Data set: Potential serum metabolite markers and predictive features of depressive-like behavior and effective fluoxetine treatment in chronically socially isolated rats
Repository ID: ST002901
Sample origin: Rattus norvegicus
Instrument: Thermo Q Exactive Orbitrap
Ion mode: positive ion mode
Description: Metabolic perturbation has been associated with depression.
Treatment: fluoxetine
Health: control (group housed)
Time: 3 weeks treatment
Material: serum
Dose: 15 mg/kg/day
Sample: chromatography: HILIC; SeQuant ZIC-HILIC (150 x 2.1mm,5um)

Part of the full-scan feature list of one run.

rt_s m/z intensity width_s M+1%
924 164.1067 2.2e4 76 -
924 119.0602 2.0e4 113 -
924 777.3715 2.0e4 30 -
924 208.1329 1.9e4 27 -
928 244.1286 6.2e4 17 -
928 103.0865 3.7e4 252 -
931 288.2023 3.6e5 17 -
931 259.1395 2.5e5 13 -
931 260.1964 8.7e4 20 -
931 83.0693 6.0e4 13 -
931 83.0722 3.5e4 113 -
931 154.0496 3.2e4 186 -
931 222.1484 2.5e4 83 -
931 172.0577 2.2e4 13 -
931 121.0646 1.9e4 46 -
934 202.1546 8.7e4 17 -
934 189.0730 5.3e4 23 -
934 107.9667 3.0e4 20 -
934 133.0628 2.3e4 13 -
934 103.9551 2.2e4 36 -
934 132.0805 2.1e4 123 -
938 144.9819 7.4e5 50 4
938 114.0660 6.4e5 115 -
938 130.1589 6.1e5 23 -
938 246.1443 3.1e5 17 15
938 286.1755 2.2e5 27 14
938 83.0682 8.3e4 46 -
938 393.2967 6.1e4 100 29
938 413.2650 3.1e4 90 -
938 168.0652 2.5e4 76 -
938 174.1123 2.4e4 73 -
938 139.0976 2.4e4 83 -
938 125.9858 2.3e4 86 -
938 205.0969 1.8e4 30 -
941 304.1609 9.2e5 13 -
941 196.1806 9.3e4 17 -
941 170.1172 2.2e4 113 -
941 145.0969 1.9e4 26 -
944 210.1209 1.9e5 17 -
944 211.1162 1.4e5 23 -
944 233.0980 4.6e4 16 -
944 172.1077 4.1e4 16 -
944 123.0805 3.2e4 116 -
944 72.0444 2.4e4 192 -
948 170.1284 1.1e5 20 -
948 190.1314 1.0e5 20 -
948 83.0533 7.2e4 16 -
948 171.1125 6.2e4 20 -
948 153.1020 5.9e4 23 -
948 196.1052 5.6e4 16 -
948 189.1256 4.1e4 16 -
951 205.1543 1.2e5 13 -
951 299.1340 9.5e4 13 -
951 170.0835 9.0e4 13 -
951 140.1068 6.3e4 16 -
951 239.1384 4.8e4 13 -
951 164.9204 4.7e4 16 -
951 307.1604 2.8e4 16 -
951 183.0097 2.4e4 113 -
954 192.0739 1.1e6 16 -
954 204.1339 5.5e5 13 -
954 109.0758 2.5e5 16 -
954 205.1179 2.4e5 13 -
954 171.0897 2.1e5 16 -
954 214.0559 1.7e5 13 -
954 125.0707 1.7e5 26 -
954 126.1024 1.2e5 16 -
954 147.1125 7.7e4 20 -
954 272.1598 4.1e4 23 -
954 227.0834 2.9e4 96 -
954 238.0668 2.8e4 16 -
954 200.9962 2.6e4 20 -
954 152.9946 2.3e4 36 -
958 88.0755 1.1e6 126 -
958 119.1177 2.7e5 13 -
958 208.1804 2.3e5 16 -
958 298.1365 1.6e5 13 -
958 144.1129 1.4e5 16 -
958 267.1713 5.2e4 149 -
958 239.0965 2.5e4 96 -
961 118.0786 4.1e5 13 -
961 114.0912 2.3e5 242 8
961 240.1052 5.2e4 16 -
961 298.1864 4.1e4 39 -
961 100.0721 3.7e4 53 -
964 111.0550 2.8e5 10 15
964 256.2993 9.9e4 165 -
964 238.1112 5.0e4 129 -
964 172.1520 4.9e4 56 -
964 137.0707 3.2e4 73 -
964 152.0817 3.1e4 33 -
964 242.1023 2.0e4 33 -
967 84.0806 8.7e5 33 -
967 311.1452 8.2e5 13 -
967 130.1588 6.4e5 33 -
967 111.0681 5.8e5 16 -
967 74.0599 5.1e5 33 -
967 117.0755 4.6e5 13 -
967 82.0519 3.8e5 16 -
967 333.1271 3.2e5 16 -
967 60.0446 2.8e5 95 -
967 165.0951 2.5e5 10 -
967 67.0417 2.4e5 152 -
967 138.0659 2.1e5 16 -
967 139.0499 1.9e5 16 -
967 365.0646 1.7e5 13 -
967 224.0513 1.5e5 16 -
967 157.0969 1.1e5 20 -
967 128.1068 1.1e5 653 -
967 69.0448 1.1e5 261 -
967 107.0602 1.0e5 16 -
967 120.0945 9.6e4 10 -
967 139.0862 9.0e4 20 -
967 159.1125 8.7e4 13 -
967 333.1147 8.5e4 13 -
967 88.0594 6.6e4 13 -
967 121.0394 6.3e4 10 -
967 141.1020 6.1e4 16 -
967 270.0162 5.4e4 23 -
967 141.0655 5.3e4 49 -
967 198.0039 4.8e4 29 -
967 236.0832 4.4e4 49 -
967 91.0946 4.3e4 229 -
967 182.0089 4.2e4 29 -
967 240.0281 4.2e4 13 -
967 186.0658 3.8e4 16 -
967 126.0183 3.7e4 49 -
967 355.0966 3.6e4 16 -
967 68.0495 3.6e4 39 -
967 122.0598 2.8e4 142 -
967 134.0632 2.5e4 139 -
971 156.0833 1.4e6 16 -
971 156.0712 1.2e6 13 -
971 93.0446 1.1e6 13 -
971 132.1017 1.1e6 43 -
971 187.0695 7.8e5 16 -
971 164.0905 7.1e5 16 21
971 84.0573 7.0e5 115 -
971 83.0628 6.0e5 30 -
971 156.0852 5.7e5 16 -
971 200.0402 5.2e5 23 -
971 112.0867 4.0e5 16 -
971 156.0653 2.7e5 13 -
971 320.1563 2.3e5 13 -
971 117.0818 2.1e5 13 -
971 256.0007 2.0e5 16 -
971 218.1493 1.9e5 16 -
971 61.0286 1.6e5 268 -
971 110.0741 1.6e5 13 -
971 167.0918 1.3e5 13 -
971 134.0710 1.1e5 16 -
971 83.0682 1.1e5 23 -
971 342.1382 1.1e5 13 -
971 100.0554 9.3e4 13 -
971 208.0601 7.4e4 33 -
971 520.1327 6.3e4 13 -
971 387.0459 5.6e4 20 -
971 136.0867 5.6e4 16 -
971 542.1147 4.6e4 13 -
971 215.1248 4.5e4 30 -
971 89.0677 4.3e4 13 -
971 148.0966 4.0e4 46 -
971 179.0553 3.9e4 13 -
971 230.2110 3.8e4 56 -
971 109.0714 2.7e4 99 -
971 202.1222 2.3e4 126 -
971 386.1015 2.3e4 16 -
971 140.0106 2.3e4 56 -
974 289.1499 1.0e5 20 -
974 296.1152 9.7e4 13 -
974 377.0910 8.0e4 20 -
974 194.0322 6.6e4 13 -
974 355.1089 6.3e4 20 -
974 216.0141 3.2e4 20 -
974 167.9983 3.0e4 59 -
974 83.0435 2.4e4 56 -
977 83.0577 4.1e5 39 -
980 116.1068 1.6e5 20 -
980 262.1390 1.3e5 13 -
980 260.1710 9.8e4 20 -
984 130.0971 1.1e6 20 -
984 130.1588 7.1e5 33 -
984 123.0551 5.6e5 301 -
984 74.0599 4.5e5 16 -
984 219.0824 1.4e5 26 -
987 70.0650 8.1e5 13 -
987 371.2115 3.6e5 20 -
987 72.0807 3.3e5 16 -
987 131.1289 3.2e5 13 -
987 130.1225 2.8e5 13 -
987 112.0504 2.5e5 411 -
987 223.1436 1.9e5 13 -
987 275.0430 1.8e5 13 -
987 179.0894 1.8e5 16 -
987 292.1970 1.5e5 13 -
987 857.1246 1.0e5 13 -
987 403.1485 9.8e4 16 -
987 545.3231 9.3e4 16 -
987 115.0864 8.4e4 16 -
987 133.0970 7.2e4 16 -
